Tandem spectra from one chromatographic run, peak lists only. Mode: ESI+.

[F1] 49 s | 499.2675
m/z 205.067/9|283.177/5|434.008/4|496.371/5|496.389/4|497.265/100|497.314/5|497.348/6

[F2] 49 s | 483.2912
m/z 283.173/19|465.376/4|481.291/100

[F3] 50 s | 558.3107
m/z 205.073/40|223.156/38|226.949/44|236.078/40|242.929/44|300.287/44|315.227/47|371.225/100|377.995/41|496.771/46|497.222/86|498.230/40|499.229/65|499.246/84|499.284/34|522.263/41|528.320/37|531.813/37|556.309/51|556.327/41|556.371/44|556.460/47

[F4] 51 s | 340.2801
m/z 205.068/23|215.150/6|223.075/16|223.090/4|223.115/11|223.134/6|223.182/6|233.057/6|233.093/5|236.087/11|237.085/5|239.105/10|240.230/9|241.949/4|251.071/50|251.098/7|279.098/16|305.139/4|322.316/6|324.194/6|338.240/5|340.281/100

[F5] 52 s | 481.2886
m/z 215.158/4|223.061/4|225.046/6|226.042/3|283.176/23|284.175/7|299.061/9|338.275/5|444.319/4|461.205/27|462.215/6|479.216/75|479.249/15|479.257/12|479.263/14|479.269/11|479.333/4|479.350/6|481.291/100

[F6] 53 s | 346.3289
m/z 280.299/5|284.295/3|292.300/3|293.285/4|293.302/3|298.313/6|298.358/3|310.311/69|310.348/6|310.369/3|311.311/15|328.322/71|328.362/4|329.325/15|330.323/3|346.333/100

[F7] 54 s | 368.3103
m/z 219.115/2|249.144/2|250.154/2|307.264/17|308.266/6|309.272/2|311.946/1|334.239/2|335.213/2|348.250/1|349.234/2|366.336/28|368.313/100

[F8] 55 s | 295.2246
m/z 207.141/7|221.154/14|231.176/4|231.213/11|232.213/6|241.200/5|249.222/40|250.226/6|259.204/12|277.215/100|277.241/18|277.257/14|278.223/21|279.230/6|295.224/10

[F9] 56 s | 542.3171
m/z 337.274/7|483.249/29|483.303/2|484.251/7|542.323/100

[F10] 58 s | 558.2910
m/z 200.952/2|223.071/2|270.950/2|288.924/2|371.216/3|371.227/2|375.310/2|468.289/2|489.261/2|499.224/13|499.263/3|499.303/3|499.328/2|500.225/10|501.225/3|501.311/2|542.327/2|543.333/2|544.332/2|556.343/2|556.381/2|558.296/100

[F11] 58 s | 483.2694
m/z 270.167/6|283.175/34|283.209/5|284.180/7|285.179/5|373.299/3|398.774/3|400.326/5|408.260/3|414.816/3|429.310/3|436.963/4|463.266/3|463.281/3|465.290/8|466.292/3|481.276/41|481.292/43|481.323/5|481.363/4|481.382/3|483.273/100

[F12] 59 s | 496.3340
m/z 223.064/18|225.047/10|226.949/21|236.148/34|237.081/21|237.151/10|237.166/10|258.111/20|283.182/41|301.187/11|313.269/34|313.285/18|429.089/18|478.329/100|478.357/22|479.335/36|480.373/10|494.256/12|494.331/31|494.383/10|494.400/11|494.574/19
